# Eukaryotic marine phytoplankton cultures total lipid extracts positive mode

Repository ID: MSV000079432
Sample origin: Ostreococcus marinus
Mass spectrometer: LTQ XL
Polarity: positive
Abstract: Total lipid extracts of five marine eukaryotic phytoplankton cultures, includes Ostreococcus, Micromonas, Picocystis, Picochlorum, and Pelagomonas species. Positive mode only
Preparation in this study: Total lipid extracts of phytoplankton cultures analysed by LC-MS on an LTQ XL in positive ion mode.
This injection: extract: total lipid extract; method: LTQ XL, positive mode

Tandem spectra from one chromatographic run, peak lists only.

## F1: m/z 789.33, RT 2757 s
1. MZ: 589.3971 | h: 370
2. MZ: 588.4659 | h: 96
3. MZ: 557.2872 | h: 1000
4. MZ: 556.3293 | h: 192
5. MZ: 555.5245 | h: 99
6. MZ: 249.0728 | h: 59

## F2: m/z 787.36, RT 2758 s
1. MZ: 587.3553 | h: 340
2. MZ: 586.4947 | h: 130
3. MZ: 555.3312 | h: 1000
4. MZ: 554.3337 | h: 322
5. MZ: 553.3272 | h: 107
6. MZ: 249.0928 | h: 74

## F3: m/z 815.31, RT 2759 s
1. MZ: 614.3643 | h: 166
2. MZ: 613.3860 | h: 392
3. MZ: 583.4212 | h: 114
4. MZ: 582.3590 | h: 417
5. MZ: 581.3027 | h: 1000
6. MZ: 323.1769 | h: 48
7. MZ: 249.0795 | h: 57

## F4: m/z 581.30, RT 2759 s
1. MZ: 324.2241 | h: 56
2. MZ: 323.1799 | h: 312
3. MZ: 250.1201 | h: 147
4. MZ: 249.0799 | h: 1000
5. MZ: 231.0817 | h: 50
6. MZ: 213.0998 | h: 82
7. MZ: 203.0594 | h: 54
8. MZ: 185.0754 | h: 81

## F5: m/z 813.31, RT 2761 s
1. MZ: 614.3732 | h: 46
2. MZ: 613.3537 | h: 375
3. MZ: 582.4105 | h: 102
4. MZ: 581.3195 | h: 1000
5. MZ: 323.1402 | h: 48
6. MZ: 249.1292 | h: 69

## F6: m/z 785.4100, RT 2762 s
1. MZ: 586.3035 | h: 80
2. MZ: 585.3568 | h: 333
3. MZ: 554.3046 | h: 224
4. MZ: 553.2801 | h: 1000
5. MZ: 249.0683 | h: 64

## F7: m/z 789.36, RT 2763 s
1. MZ: 589.3789 | h: 367
2. MZ: 588.4657 | h: 129
3. MZ: 557.3273 | h: 1000
4. MZ: 556.3325 | h: 242
5. MZ: 555.5201 | h: 124
6. MZ: 249.1647 | h: 61

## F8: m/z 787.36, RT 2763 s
1. MZ: 587.3204 | h: 370
2. MZ: 586.3336 | h: 140
3. MZ: 555.3199 | h: 1000
4. MZ: 554.3278 | h: 308
5. MZ: 553.3565 | h: 126
6. MZ: 249.1693 | h: 70

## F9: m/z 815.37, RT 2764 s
1. MZ: 615.4464 | h: 100
2. MZ: 614.3825 | h: 382
3. MZ: 613.3602 | h: 334
4. MZ: 583.3693 | h: 259
5. MZ: 582.3365 | h: 1000
6. MZ: 581.3314 | h: 940
7. MZ: 323.1515 | h: 61
8. MZ: 249.1664 | h: 72

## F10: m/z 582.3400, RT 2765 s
1. MZ: 324.1967 | h: 76
2. MZ: 323.0798 | h: 381
3. MZ: 250.1361 | h: 218
4. MZ: 249.0824 | h: 1000
5. MZ: 231.1426 | h: 43
6. MZ: 213.0968 | h: 68
7. MZ: 203.0912 | h: 52
8. MZ: 185.1286 | h: 64

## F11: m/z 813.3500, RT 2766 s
1. MZ: 613.3612 | h: 351
2. MZ: 582.4041 | h: 133
3. MZ: 581.2935 | h: 1000
4. MZ: 323.2293 | h: 47
5. MZ: 249.1709 | h: 58

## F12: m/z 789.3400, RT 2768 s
1. MZ: 589.3300 | h: 358
2. MZ: 588.4091 | h: 177
3. MZ: 587.4580 | h: 57
4. MZ: 557.3309 | h: 1000
5. MZ: 556.3180 | h: 406
6. MZ: 555.2879 | h: 152
7. MZ: 249.0840 | h: 75

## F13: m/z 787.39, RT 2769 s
1. MZ: 587.3285 | h: 354
2. MZ: 586.4077 | h: 134
3. MZ: 585.4754 | h: 52
4. MZ: 556.3361 | h: 54
5. MZ: 555.3292 | h: 1000
6. MZ: 554.2981 | h: 426
7. MZ: 553.3439 | h: 136
8. MZ: 249.1146 | h: 72

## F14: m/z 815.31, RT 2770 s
1. MZ: 615.3597 | h: 54
2. MZ: 614.3141 | h: 185
3. MZ: 613.3281 | h: 380
4. MZ: 583.3401 | h: 122
5. MZ: 582.3134 | h: 440
6. MZ: 581.3122 | h: 1000
7. MZ: 323.1807 | h: 45
8. MZ: 249.0933 | h: 68

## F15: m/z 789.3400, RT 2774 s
1. MZ: 589.3970 | h: 341
2. MZ: 588.4157 | h: 245
3. MZ: 587.3869 | h: 98
4. MZ: 557.3505 | h: 1000
5. MZ: 556.3271 | h: 549
6. MZ: 555.3381 | h: 252
7. MZ: 554.4721 | h: 49
8. MZ: 249.0557 | h: 85

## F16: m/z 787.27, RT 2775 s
1. MZ: 587.3246 | h: 405
2. MZ: 586.2986 | h: 239
3. MZ: 585.3326 | h: 120
4. MZ: 555.3232 | h: 1000
5. MZ: 554.4533 | h: 679
6. MZ: 553.3527 | h: 378
7. MZ: 249.1020 | h: 91

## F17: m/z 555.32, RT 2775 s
1. MZ: 267.0319 | h: 43
2. MZ: 250.0688 | h: 274
3. MZ: 249.0878 | h: 1000
4. MZ: 231.1302 | h: 45
5. MZ: 213.0917 | h: 100
6. MZ: 203.0400 | h: 60
7. MZ: 185.0836 | h: 62

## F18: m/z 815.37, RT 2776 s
1. MZ: 615.4440 | h: 82
2. MZ: 614.3505 | h: 385
3. MZ: 613.3178 | h: 217
4. MZ: 583.3358 | h: 248
5. MZ: 582.3174 | h: 1000
6. MZ: 581.3038 | h: 542
7. MZ: 323.2464 | h: 48
8. MZ: 249.1073 | h: 64

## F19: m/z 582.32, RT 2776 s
1. MZ: 324.1198 | h: 65
2. MZ: 323.1253 | h: 349
3. MZ: 250.1110 | h: 177
4. MZ: 249.0762 | h: 1000
5. MZ: 231.1786 | h: 45
6. MZ: 213.0480 | h: 73
7. MZ: 203.1619 | h: 61
8. MZ: 185.0742 | h: 59

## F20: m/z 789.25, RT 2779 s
1. MZ: 589.4545 | h: 197
2. MZ: 588.3474 | h: 155
3. MZ: 587.3193 | h: 358
4. MZ: 557.3371 | h: 500
5. MZ: 556.3142 | h: 412
6. MZ: 555.2464 | h: 1000
7. MZ: 553.3593 | h: 73
8. MZ: 249.0957 | h: 75

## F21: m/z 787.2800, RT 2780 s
1. MZ: 587.3619 | h: 394
2. MZ: 586.2989 | h: 246
3. MZ: 585.3343 | h: 218
4. MZ: 555.3016 | h: 1000
5. MZ: 554.3472 | h: 741
6. MZ: 553.2951 | h: 664
7. MZ: 249.1055 | h: 99

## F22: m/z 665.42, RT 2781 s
1. MZ: 609.4009 | h: 121
2. MZ: 608.2878 | h: 493
3. MZ: 552.2119 | h: 147
4. MZ: 465.2880 | h: 498
5. MZ: 464.2902 | h: 151
6. MZ: 448.4378 | h: 237
7. MZ: 447.3461 | h: 1000
8. MZ: 433.2360 | h: 187
9. MZ: 313.2046 | h: 628
10. MZ: 200.9439 | h: 170

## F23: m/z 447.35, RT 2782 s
1. MZ: 373.4309 | h: 58
2. MZ: 367.3065 | h: 100
3. MZ: 355.3618 | h: 150
4. MZ: 341.3263 | h: 201
5. MZ: 314.3040 | h: 175
6. MZ: 313.3123 | h: 1000
7. MZ: 239.2152 | h: 66
8. MZ: 209.2418 | h: 112
9. MZ: 145.0858 | h: 66
10. MZ: 135.0601 | h: 278

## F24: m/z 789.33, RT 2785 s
1. MZ: 589.3618 | h: 369
2. MZ: 588.3181 | h: 418
3. MZ: 587.3379 | h: 101
4. MZ: 586.2023 | h: 48
5. MZ: 557.3019 | h: 1000
6. MZ: 556.3287 | h: 855
7. MZ: 555.5064 | h: 454
8. MZ: 554.4651 | h: 156
9. MZ: 249.0654 | h: 83

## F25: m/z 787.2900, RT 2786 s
1. MZ: 587.4219 | h: 320
2. MZ: 586.3459 | h: 294
3. MZ: 585.3149 | h: 348
4. MZ: 555.3300 | h: 853
5. MZ: 554.3201 | h: 754
6. MZ: 553.3004 | h: 1000
7. MZ: 249.1181 | h: 101

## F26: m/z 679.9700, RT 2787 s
1. MZ: 663.4160 | h: 758
2. MZ: 662.2884 | h: 435
3. MZ: 661.1645 | h: 668
4. MZ: 612.7965 | h: 440
5. MZ: 610.6092 | h: 526
6. MZ: 544.7093 | h: 427
7. MZ: 480.2994 | h: 343
8. MZ: 479.4395 | h: 1000
9. MZ: 478.3410 | h: 560
10. MZ: 413.3472 | h: 327

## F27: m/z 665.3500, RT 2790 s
1. MZ: 608.2195 | h: 458
2. MZ: 552.2479 | h: 137
3. MZ: 466.3366 | h: 112
4. MZ: 465.3268 | h: 515
5. MZ: 464.5452 | h: 174
6. MZ: 448.3913 | h: 171
7. MZ: 447.3234 | h: 1000
8. MZ: 433.2892 | h: 152
9. MZ: 313.2136 | h: 639
10. MZ: 201.0076 | h: 152

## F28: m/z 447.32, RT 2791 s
1. MZ: 367.3432 | h: 68
2. MZ: 355.3065 | h: 60
3. MZ: 342.2167 | h: 54
4. MZ: 341.2104 | h: 174
5. MZ: 314.3284 | h: 91
6. MZ: 313.2558 | h: 1000
7. MZ: 311.2252 | h: 91
8. MZ: 239.2224 | h: 125
9. MZ: 165.0923 | h: 51
10. MZ: 135.0440 | h: 195

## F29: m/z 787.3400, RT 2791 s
1. MZ: 587.4296 | h: 322
2. MZ: 586.3109 | h: 395
3. MZ: 585.3332 | h: 104
4. MZ: 555.3032 | h: 863
5. MZ: 554.3156 | h: 1000
6. MZ: 553.3488 | h: 324
7. MZ: 249.0942 | h: 79

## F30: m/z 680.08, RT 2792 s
1. MZ: 663.4949 | h: 1000
2. MZ: 662.6494 | h: 310
3. MZ: 661.3909 | h: 447
4. MZ: 632.6460 | h: 229
5. MZ: 612.7092 | h: 245
6. MZ: 610.5717 | h: 593
7. MZ: 542.5660 | h: 289
8. MZ: 479.3185 | h: 670
9. MZ: 478.3448 | h: 472
10. MZ: 476.9785 | h: 232
